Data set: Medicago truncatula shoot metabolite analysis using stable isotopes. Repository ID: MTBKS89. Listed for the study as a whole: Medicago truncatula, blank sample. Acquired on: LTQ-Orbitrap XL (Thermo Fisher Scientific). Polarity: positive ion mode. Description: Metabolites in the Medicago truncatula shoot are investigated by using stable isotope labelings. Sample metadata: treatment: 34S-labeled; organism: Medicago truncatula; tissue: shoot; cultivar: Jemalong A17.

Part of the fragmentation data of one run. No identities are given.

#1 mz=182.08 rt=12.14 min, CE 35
165.03 : 999
136.06 : 248
140.94 : 44

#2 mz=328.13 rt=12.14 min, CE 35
166.05 : 999
311.00 : 40

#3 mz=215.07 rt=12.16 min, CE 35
130.01 : 999
111.12 : 58
173.08 : 43
179.06 : 41
198.16 : 38
155.09 : 32

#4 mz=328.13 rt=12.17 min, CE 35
166.09 : 999
310.95 : 33

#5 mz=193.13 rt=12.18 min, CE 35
69.98 : 999
175.16 : 854
183.17 : 340
161.15 : 290
165.11 : 217
112.99 : 120
172.29 : 82
176.10 : 71
152.07 : 63
147.11 : 59

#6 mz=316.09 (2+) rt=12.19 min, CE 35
130.01 : 999
373.21 : 808
307.82 : 539
251.73 : 504
502.24 : 488
371.13 : 381
306.78 : 373
500.14 : 280
284.66 : 250
250.70 : 238

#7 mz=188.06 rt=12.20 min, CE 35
169.98 : 999

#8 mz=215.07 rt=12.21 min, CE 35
130.03 : 999
111.10 : 64
198.04 : 43
179.14 : 42
173.14 : 41
197.08 : 34
155.17 : 32

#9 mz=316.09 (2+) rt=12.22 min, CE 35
130.03 : 999
373.09 : 912
502.26 : 481
251.76 : 464
307.91 : 420
307.10 : 409
371.23 : 337
250.81 : 261
500.16 : 227
284.68 : 174

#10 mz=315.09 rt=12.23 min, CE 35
130.01 : 999
306.55 : 866
250.62 : 754
283.67 : 345
277.64 : 173
241.54 : 170
274.63 : 73
297.04 : 60
307.34 : 53
270.52 : 41

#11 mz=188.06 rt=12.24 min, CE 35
170.15 : 999

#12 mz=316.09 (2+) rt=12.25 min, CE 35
130.05 : 999
373.17 : 846
307.58 : 547
502.17 : 498
251.60 : 390
371.11 : 359
284.82 : 277
306.53 : 236
250.73 : 232
500.21 : 209

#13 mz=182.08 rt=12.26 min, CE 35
165.03 : 999
136.08 : 249

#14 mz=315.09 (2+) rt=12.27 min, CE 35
371.22 : 999
129.97 : 853
500.15 : 708
306.44 : 686
250.66 : 591
283.61 : 303
277.68 : 157
297.32 : 140
241.61 : 108
269.13 : 107

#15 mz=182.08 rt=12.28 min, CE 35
165.02 : 999
136.07 : 251
166.07 : 88

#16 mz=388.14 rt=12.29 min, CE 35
344.24 : 999
122.05 : 56
302.22 : 54

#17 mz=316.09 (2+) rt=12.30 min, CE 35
373.15 : 999
130.03 : 871
251.53 : 671
502.24 : 609
307.68 : 587
307.04 : 296
284.52 : 277
298.11 : 195
242.63 : 161
278.52 : 148

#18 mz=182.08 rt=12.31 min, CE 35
165.06 : 999
136.03 : 266
166.07 : 93

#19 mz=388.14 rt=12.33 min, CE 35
344.23 : 999
122.08 : 65
302.23 : 47
209.02 : 33
370.18 : 32

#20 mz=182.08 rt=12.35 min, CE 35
165.01 : 999
136.05 : 269
166.02 : 87
141.97 : 40

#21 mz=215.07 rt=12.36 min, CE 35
129.97 : 999
111.03 : 67
173.02 : 54
197.10 : 41
179.04 : 36
155.00 : 35

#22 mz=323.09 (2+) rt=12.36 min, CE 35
258.51 : 999
387.20 : 930
130.01 : 702
516.16 : 569
314.72 : 342
314.00 : 291
291.51 : 258
305.18 : 206
277.08 : 156
556.27 : 141

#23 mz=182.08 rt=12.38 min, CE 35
165.07 : 999
136.06 : 273
141.95 : 92
166.12 : 90

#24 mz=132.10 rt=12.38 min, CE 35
87.03 : 999
86.05 : 109

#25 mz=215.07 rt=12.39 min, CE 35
130.00 : 999
111.02 : 68
173.06 : 42
155.08 : 40
179.02 : 37

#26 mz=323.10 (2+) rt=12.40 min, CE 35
258.70 : 999
387.21 : 969
129.98 : 875
516.24 : 692
314.56 : 652
257.87 : 257
305.08 : 244
291.69 : 198
386.36 : 164
385.17 : 145

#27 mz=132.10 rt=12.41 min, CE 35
86.01 : 999
87.10 : 85

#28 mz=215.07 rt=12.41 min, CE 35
130.00 : 999
110.99 : 60
172.98 : 44
154.98 : 42
179.06 : 31

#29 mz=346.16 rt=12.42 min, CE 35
132.06 : 999
215.04 : 261
130.11 : 40
328.27 : 33

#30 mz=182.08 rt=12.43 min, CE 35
164.99 : 999
136.05 : 272
141.02 : 52

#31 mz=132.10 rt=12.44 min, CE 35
86.05 : 999
87.01 : 78

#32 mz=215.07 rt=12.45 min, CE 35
129.99 : 999
111.01 : 61
155.03 : 46
172.99 : 42
179.08 : 42
197.14 : 30

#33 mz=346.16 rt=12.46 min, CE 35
132.14 : 999
215.13 : 197
328.04 : 79
129.96 : 31

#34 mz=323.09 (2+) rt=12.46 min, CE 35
258.52 : 999
387.10 : 952
129.99 : 726
516.25 : 559
314.72 : 301
291.55 : 281
314.06 : 254
305.04 : 212
515.45 : 133
556.27 : 128

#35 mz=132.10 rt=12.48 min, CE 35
86.03 : 999
87.01 : 101

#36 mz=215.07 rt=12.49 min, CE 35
130.00 : 999
173.09 : 69
111.03 : 60
155.13 : 54
197.10 : 52
179.12 : 48
198.18 : 34

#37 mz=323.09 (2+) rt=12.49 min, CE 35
258.63 : 999
387.17 : 997
130.01 : 731
516.19 : 608
314.75 : 427
291.54 : 303
314.05 : 269
305.03 : 268
180.16 : 196
257.85 : 129

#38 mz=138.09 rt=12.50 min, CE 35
121.02 : 999

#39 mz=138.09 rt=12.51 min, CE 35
121.02 : 999
122.05 : 37

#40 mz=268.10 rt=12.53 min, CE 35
136.07 : 999

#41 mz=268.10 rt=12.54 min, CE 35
136.04 : 999
137.14 : 73
150.08 : 35

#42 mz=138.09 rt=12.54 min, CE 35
121.04 : 999

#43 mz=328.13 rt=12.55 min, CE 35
166.11 : 999
310.85 : 48

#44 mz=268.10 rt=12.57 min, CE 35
136.02 : 999
137.15 : 66

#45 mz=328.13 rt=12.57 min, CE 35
166.11 : 999

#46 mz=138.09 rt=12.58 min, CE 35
121.02 : 999

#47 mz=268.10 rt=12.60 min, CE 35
136.06 : 999
137.07 : 61

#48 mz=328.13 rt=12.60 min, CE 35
166.08 : 999

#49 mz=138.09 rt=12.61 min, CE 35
121.09 : 999
120.25 : 59

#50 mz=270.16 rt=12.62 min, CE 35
253.06 : 999
136.08 : 309
252.36 : 209
137.02 : 174
138.04 : 48
251.31 : 46

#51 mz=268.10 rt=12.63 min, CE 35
136.07 : 999
137.14 : 67

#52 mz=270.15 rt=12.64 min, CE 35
252.96 : 999
136.07 : 87
137.07 : 59

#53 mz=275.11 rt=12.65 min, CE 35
257.20 : 999
185.11 : 404
196.18 : 354
228.99 : 226
258.25 : 210
256.17 : 202
230.87 : 181
233.51 : 152
245.03 : 131
260.14 : 128

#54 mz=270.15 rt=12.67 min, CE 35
252.95 : 999
137.14 : 46
136.02 : 35

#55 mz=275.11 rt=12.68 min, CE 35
257.11 : 999
185.06 : 455
258.19 : 260
261.06 : 241
265.80 : 215
231.18 : 188
256.09 : 155
243.23 : 150
215.22 : 145
197.21 : 138

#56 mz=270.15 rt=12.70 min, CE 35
252.93 : 999

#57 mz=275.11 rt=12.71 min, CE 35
257.09 : 999
258.25 : 637
185.16 : 283
196.13 : 269
215.12 : 158
265.66 : 155
261.34 : 143
197.22 : 132
113.14 : 128
246.33 : 119

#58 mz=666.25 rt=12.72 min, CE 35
648.76 : 999
458.81 : 154
647.61 : 113
516.62 : 90
284.99 : 76
364.97 : 63
535.88 : 47
645.29 : 44
275.17 : 37
630.39 : 36

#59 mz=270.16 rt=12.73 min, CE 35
252.95 : 999
137.11 : 46
251.37 : 35

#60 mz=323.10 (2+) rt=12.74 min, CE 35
387.19 : 999
258.70 : 839
130.02 : 788
314.39 : 604
516.24 : 579
291.66 : 202
257.89 : 196
427.11 : 148
385.14 : 132
515.42 : 114

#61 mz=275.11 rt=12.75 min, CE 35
257.13 : 999
258.08 : 351
185.03 : 280
196.22 : 265
197.13 : 129
215.18 : 127
259.35 : 122
240.13 : 115
229.26 : 107
233.27 : 97

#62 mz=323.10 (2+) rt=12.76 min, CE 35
130.00 : 999
258.76 : 983
387.24 : 884
516.21 : 624
314.60 : 423
385.16 : 364
257.73 : 305
514.20 : 272
291.75 : 245
313.67 : 195

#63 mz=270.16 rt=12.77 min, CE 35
252.90 : 999
217.03 : 42

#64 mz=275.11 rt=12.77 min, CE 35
257.22 : 999
196.11 : 471
256.59 : 275
258.16 : 250
185.08 : 230
265.96 : 169
215.19 : 148
259.09 : 135
229.15 : 127
243.30 : 123

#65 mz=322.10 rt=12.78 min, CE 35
257.68 : 999
130.09 : 686
313.45 : 621
142.07 : 337
160.05 : 304
304.09 : 234
290.69 : 219
281.65 : 90
248.52 : 84
239.73 : 72

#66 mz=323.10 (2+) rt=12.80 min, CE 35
129.98 : 999
258.70 : 955
387.20 : 820
516.20 : 505
314.54 : 488
257.66 : 342
385.21 : 276
159.99 : 272
142.00 : 232
514.23 : 187

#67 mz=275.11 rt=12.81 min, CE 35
257.18 : 999
196.21 : 192
258.25 : 177
185.15 : 134
229.11 : 127
243.22 : 118
131.15 : 117
197.27 : 88
240.26 : 74
213.23 : 69

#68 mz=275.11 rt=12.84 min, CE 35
257.03 : 999
196.14 : 158
185.10 : 134
131.16 : 111
228.96 : 101
213.28 : 89
231.15 : 86
233.10 : 84
240.10 : 80
260.34 : 75

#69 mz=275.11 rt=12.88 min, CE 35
257.04 : 999
196.26 : 289
131.14 : 152
199.17 : 146
197.28 : 109
173.17 : 93
243.13 : 91
259.21 : 91
213.23 : 89
185.17 : 86

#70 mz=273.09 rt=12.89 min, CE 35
255.17 : 999
227.03 : 954
185.17 : 683
245.02 : 385
231.97 : 382
111.10 : 324
263.58 : 292
229.13 : 258
227.94 : 240
258.28 : 237

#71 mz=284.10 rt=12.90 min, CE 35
152.11 : 999
267.01 : 59
266.36 : 32

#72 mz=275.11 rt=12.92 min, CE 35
257.14 : 999
196.21 : 373
199.14 : 176
256.38 : 145
173.26 : 128
229.17 : 118
243.33 : 115
259.23 : 113
258.21 : 111
215.22 : 100

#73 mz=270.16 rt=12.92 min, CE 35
252.92 : 999
155.04 : 73

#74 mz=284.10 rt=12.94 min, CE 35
152.02 : 999
266.98 : 47

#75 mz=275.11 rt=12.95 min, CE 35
257.09 : 999
196.17 : 130
185.18 : 129
229.14 : 114
243.44 : 114
247.37 : 102
227.19 : 93
214.99 : 92
265.95 : 87
131.10 : 82

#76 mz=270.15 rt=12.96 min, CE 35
252.88 : 999
155.09 : 46

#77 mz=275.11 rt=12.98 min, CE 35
257.12 : 999
185.12 : 198
196.24 : 198
243.03 : 111
199.14 : 75
173.22 : 74
259.25 : 70
113.02 : 68
227.22 : 68
215.15 : 64

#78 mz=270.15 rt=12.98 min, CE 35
252.88 : 999

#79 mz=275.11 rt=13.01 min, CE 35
257.11 : 999
131.07 : 181
185.17 : 170
213.18 : 164
196.14 : 161
243.36 : 149
256.37 : 109
197.21 : 88
259.21 : 80
173.23 : 78

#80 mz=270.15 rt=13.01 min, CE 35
252.96 : 999
155.09 : 56
251.69 : 56

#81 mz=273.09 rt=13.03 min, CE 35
227.04 : 999
255.19 : 870
185.02 : 812
264.03 : 441
245.22 : 312
111.00 : 266
254.20 : 242
231.99 : 209
256.03 : 200
227.97 : 190

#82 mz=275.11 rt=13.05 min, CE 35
257.05 : 999
131.07 : 292
196.12 : 219
213.20 : 195
243.20 : 150
173.13 : 118
215.01 : 94
185.02 : 83
258.11 : 80
240.22 : 80

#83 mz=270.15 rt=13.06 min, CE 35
252.87 : 999
155.06 : 75
270.17 : 48
226.15 : 47
255.18 : 36
241.18 : 34
251.48 : 33

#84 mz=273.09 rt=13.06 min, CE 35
255.17 : 999
227.09 : 820
185.10 : 700
140.04 : 548
254.24 : 436
264.35 : 372
244.89 : 347
256.15 : 292
232.10 : 275
227.96 : 244

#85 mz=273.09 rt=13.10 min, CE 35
255.17 : 999
185.08 : 706
227.06 : 317
140.09 : 280
245.15 : 270
231.94 : 268
254.41 : 234
140.99 : 233
256.32 : 226
263.91 : 221

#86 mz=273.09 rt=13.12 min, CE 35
185.06 : 999
255.12 : 788
140.04 : 602
141.05 : 559
227.15 : 545
256.17 : 440
231.99 : 306
249.82 : 263
245.19 : 259
237.17 : 232

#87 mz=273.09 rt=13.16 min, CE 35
227.28 : 999
139.99 : 762
255.15 : 715
185.07 : 488
141.08 : 326
254.20 : 322
256.22 : 249
231.98 : 245
228.29 : 228
112.07 : 205

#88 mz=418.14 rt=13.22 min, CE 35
374.20 : 999
400.24 : 583
356.24 : 432
332.24 : 324
170.06 : 251
152.14 : 153
338.33 : 94
134.13 : 55

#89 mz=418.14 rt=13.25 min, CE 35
374.28 : 999
400.21 : 570
356.21 : 399
332.24 : 295
170.03 : 247
152.06 : 136
338.30 : 76
134.10 : 58

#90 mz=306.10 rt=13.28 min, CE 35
144.03 : 999

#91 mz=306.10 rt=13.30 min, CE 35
144.09 : 999
145.06 : 71

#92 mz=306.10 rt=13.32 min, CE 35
145.07 : 999
144.05 : 973
164.07 : 344

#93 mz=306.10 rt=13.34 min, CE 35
143.99 : 999
145.07 : 63

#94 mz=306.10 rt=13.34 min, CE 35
145.05 : 999
144.03 : 965
164.15 : 384

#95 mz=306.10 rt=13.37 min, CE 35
144.03 : 999
145.02 : 63

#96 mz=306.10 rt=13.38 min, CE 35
144.09 : 999
145.05 : 939
164.09 : 421
289.23 : 32

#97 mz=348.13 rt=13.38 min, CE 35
169.06 : 999
151.12 : 245
330.24 : 177
123.01 : 170
180.07 : 114
186.14 : 96
331.12 : 44
235.11 : 41

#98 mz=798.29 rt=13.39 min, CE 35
723.89 : 999
719.84 : 865
780.49 : 583
779.63 : 575
666.64 : 523
519.36 : 429
582.93 : 342
684.58 : 321
781.16 : 311
734.93 : 305

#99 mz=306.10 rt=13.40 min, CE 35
144.02 : 999
145.03 : 61

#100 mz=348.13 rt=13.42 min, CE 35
169.08 : 999
330.21 : 375
151.03 : 245
123.13 : 163
180.11 : 105
312.11 : 65
186.23 : 61
331.16 : 59
185.51 : 49
329.52 : 46
